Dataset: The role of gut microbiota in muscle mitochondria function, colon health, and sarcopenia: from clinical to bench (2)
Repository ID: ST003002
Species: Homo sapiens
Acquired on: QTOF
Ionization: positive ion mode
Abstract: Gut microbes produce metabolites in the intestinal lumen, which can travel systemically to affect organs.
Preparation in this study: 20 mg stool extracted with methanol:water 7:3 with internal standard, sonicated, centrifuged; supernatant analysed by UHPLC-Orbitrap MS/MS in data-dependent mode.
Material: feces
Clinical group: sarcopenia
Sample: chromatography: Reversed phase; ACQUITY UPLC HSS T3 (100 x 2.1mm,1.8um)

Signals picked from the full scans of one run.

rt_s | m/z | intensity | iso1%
73 | 230.113 | 1.9e3 | -
74 | 142.098 | 1.1e4 | 6
74 | 216.159 | 2.7e3 | -
74 | 229.154 | 2.2e3 | -
74 | 190.143 | 5.4e3 | 8
74 | 161.007 | 3.3e3 | -
75 | 174.124 | 6.8e4 | 4
75 | 194.118 | 1.2e4 | 12
75 | 178.090 | 5.6e3 | 9
76 | 196.098 | 2.0e5 | 6
76 | 226.107 | 2.5e4 | 9
76 | 96.044 | 6.1e3 | -
77 | 224.128 | 3.2e3 | -
77 | 189.043 | 7.7e3 | 7
77 | 137.046 | 4.1e3 | -
77 | 185.997 | 1.7e3 | -
79 | 209.129 | 1.0e4 | 11
79 | 218.139 | 6.8e3 | 11
79 | 152.057 | 2.3e3 | -
80 | 185.092 | 5.7e3 | 8
80 | 130.087 | 2.1e3 | -
80 | 284.149 | 8.2e3 | -
81 | 285.147 | 1.7e3 | -
82 | 265.155 | 1.7e3 | -
82 | 127.050 | 1.6e3 | -
84 | 160.097 | 8.0e3 | 9
85 | 229.118 | 1.7e3 | -
86 | 137.046 | 7.8e3 | 7
87 | 217.155 | 3.8e3 | 11
87 | 185.129 | 2.3e3 | -
87 | 186.148 | 2.0e3 | -
87 | 225.121 | 1.8e3 | -
87 | 203.139 | 2.2e3 | -
88 | 213.134 | 4.7e3 | 10
89 | 434.189 | 3.9e4 | 15
89 | 152.057 | 6.7e3 | 6
93 | 190.945 | 2.2e3 | -
93 | 243.145 | 2.4e3 | -
94 | 183.112 | 1.8e3 | -
96 | 223.144 | 7.3e3 | 12
96 | 319.136 | 9.4e3 | -
96 | 314.180 | 4.0e3 | -
97 | 143.070 | 2.1e3 | -
98 | 180.102 | 3.0e3 | -
98 | 335.110 | 2.3e3 | -
98 | 172.978 | 2.0e3 | -
99 | 114.948 | 8.7e3 | -
99 | 124.024 | 2.8e3 | -
99 | 214.118 | 2.2e3 | -
99 | 199.108 | 2.1e3 | -
100 | 155.974 | 5.8e3 | -
100 | 142.061 | 1.3e4 | -
100 | 131.950 | 1.6e3 | -
101 | 98.976 | 5.6e4 | -
101 | 173.961 | 1.2e4 | -
101 | 321.151 | 6.6e3 | 10
101 | 107.049 | 2.6e3 | -
101 | 214.988 | 2.7e3 | -
101 | 150.055 | 2.3e3 | -
102 | 281.149 | 1.7e3 | -
102 | 268.104 | 9.7e4 | 7
102 | 136.062 | 1.5e4 | 5
103 | 262.111 | 6.1e3 | 14
103 | 72.938 | 4.0e3 | -
104 | 158.997 | 4.3e3 | -
104 | 244.129 | 3.8e3 | -
104 | 211.108 | 3.3e3 | 14
104 | 299.161 | 4.4e3 | 19
104 | 233.149 | 1.7e3 | -
105 | 203.059 | 5.1e3 | -
105 | 159.113 | 3.6e3 | -
105 | 147.047 | 1.6e3 | -
105 | 184.108 | 2.0e3 | -
106 | 306.166 | 2.1e3 | -
106 | 245.150 | 2.4e4 | 10
107 | 173.166 | 2.3e5 | 6
107 | 86.097 | 1.6e4 | 5
107 | 156.139 | 7.8e3 | 10
107 | 252.109 | 5.7e3 | 15
107 | 343.186 | 1.8e3 | 22
108 | 166.087 | 1.2e5 | 5
108 | 131.049 | 5.0e3 | 8
108 | 107.049 | 3.1e3 | 9
108 | 208.133 | 1.6e3 | -
109 | 120.081 | 1.5e5 | 6
109 | 103.054 | 1.3e4 | 8
109 | 264.053 | 4.0e3 | 11
109 | 77.039 | 3.5e3 | -
109 | 149.060 | 1.9e3 | -
109 | 462.232 | 1.8e3 | 24
110 | 246.146 | 1.1e4 | 8
111 | 319.136 | 1.3e4 | 11
111 | 314.181 | 2.6e3 | 17
111 | 197.128 | 2.1e3 | -
111 | 335.110 | 1.8e3 | -
111 | 269.150 | 5.3e4 | 9
111 | 228.123 | 2.4e3 | 15
111 | 204.159 | 1.8e3 | -
111 | 143.070 | 1.7e3 | -
112 | 210.113 | 1.1e4 | -
112 | 205.097 | 1.7e3 | 18
112 | 127.050 | 2.5e3 | -
112 | 205.136 | 1.8e3 | -
113 | 286.139 | 2.9e3 | 15
114 | 154.050 | 8.9e3 | 6
114 | 231.083 | 2.1e3 | -
114 | 289.176 | 1.7e3 | -
115 | 157.018 | 4.0e3 | -
116 | 243.134 | 2.5e3 | -
116 | 268.191 | 1.7e3 | 23
116 | 313.176 | 2.9e3 | -
116 | 281.149 | 2.1e3 | -
117 | 255.134 | 2.1e3 | -
117 | 180.102 | 1.8e3 | -
118 | 213.123 | 2.0e3 | -
118 | 122.056 | 1.8e3 | -
118 | 282.170 | 4.3e3 | 15
118 | 199.143 | 1.6e3 | -
119 | 217.155 | 2.0e3 | -
119 | 332.149 | 2.0e3 | 27
119 | 239.138 | 1.9e3 | -
120 | 208.133 | 4.6e3 | 15
121 | 231.170 | 4.4e3 | 15
121 | 182.079 | 1.0e4 | 7
121 | 217.104 | 6.4e3 | 7
121 | 223.144 | 6.2e3 | 12
121 | 160.097 | 5.8e3 | 10
121 | 195.122 | 3.4e3 | -
121 | 156.113 | 2.9e3 | -
122 | 100.076 | 5.1e4 | 3
122 | 212.089 | 1.6e3 | -
123 | 220.118 | 1.1e4 | 9
123 | 242.100 | 6.0e3 | 8
124 | 237.160 | 2.5e3 | -
124 | 203.175 | 2.2e3 | -
124 | 251.139 | 1.8e3 | -
124 | 288.144 | 1.7e3 | -
124 | 283.165 | 3.1e3 | 18
124 | 254.148 | 1.7e3 | -
125 | 259.165 | 6.6e3 | 13
125 | 140.002 | 6.5e3 | 6
125 | 225.124 | 2.9e3 | -
125 | 315.166 | 2.3e3 | -
125 | 341.180 | 1.7e3 | -
126 | 263.139 | 2.5e3 | 16
126 | 230.138 | 2.9e3 | -
126 | 118.086 | 1.6e3 | -
127 | 268.155 | 3.4e5 | 11
127 | 88.076 | 1.1e4 | 5
128 | 226.107 | 2.6e4 | 8
128 | 295.165 | 4.4e3 | 20
129 | 289.176 | 1.2e5 | 8
129 | 101.950 | 2.7e3 | -
129 | 341.173 | 1.6e3 | 21
129 | 260.160 | 2.9e3 | -
130 | 231.170 | 1.0e4 | 10
130 | 300.155 | 1.8e3 | -
134 | 265.155 | 4.2e4 | 10
134 | 371.192 | 9.6e3 | 14
134 | 343.186 | 2.6e3 | 21
134 | 229.154 | 2.0e3 | -
135 | 236.103 | 4.1e3 | 13
135 | 225.123 | 3.9e3 | -
135 | 313.176 | 1.6e3 | -
135 | 267.134 | 2.4e3 | -
135 | 246.008 | 1.8e3 | -
135 | 230.139 | 1.6e3 | -
136 | 162.055 | 1.1e4 | 8
136 | 208.060 | 7.0e3 | 9
136 | 285.156 | 4.6e3 | 14
136 | 230.043 | 4.2e3 | 12
136 | 86.096 | 5.9e3 | -
137 | 187.145 | 7.7e4 | 5
137 | 283.166 | 6.8e4 | 9
137 | 209.126 | 2.4e4 | -
137 | 145.134 | 1.3e4 | 8
137 | 128.107 | 4.2e3 | 8
138 | 275.110 | 2.8e3 | -
138 | 311.160 | 7.9e3 | 14
139 | 346.165 | 1.5e4 | 16
139 | 237.160 | 6.6e3 | 13
139 | 336.155 | 3.2e3 | 19
139 | 233.128 | 2.9e3 | 15
140 | 295.165 | 7.3e3 | 16
140 | 321.155 | 1.8e3 | -
140 | 329.182 | 1.1e4 | 12
141 | 192.095 | 5.7e3 | -
141 | 210.129 | 6.7e3 | -
141 | 193.101 | 3.2e3 | 12
141 | 172.097 | 2.3e3 | -
142 | 399.212 | 1.8e3 | 25
142 | 188.070 | 8.5e3 | 10
142 | 205.097 | 5.0e3 | 12
142 | 311.106 | 3.3e3 | 19
142 | 300.158 | 1.8e3 | -
142 | 315.191 | 1.6e3 | -
143 | 261.131 | 4.3e4 | 7
143 | 239.149 | 2.5e4 | 8
143 | 277.104 | 3.1e3 | 19
143 | 256.175 | 2.9e3 | -
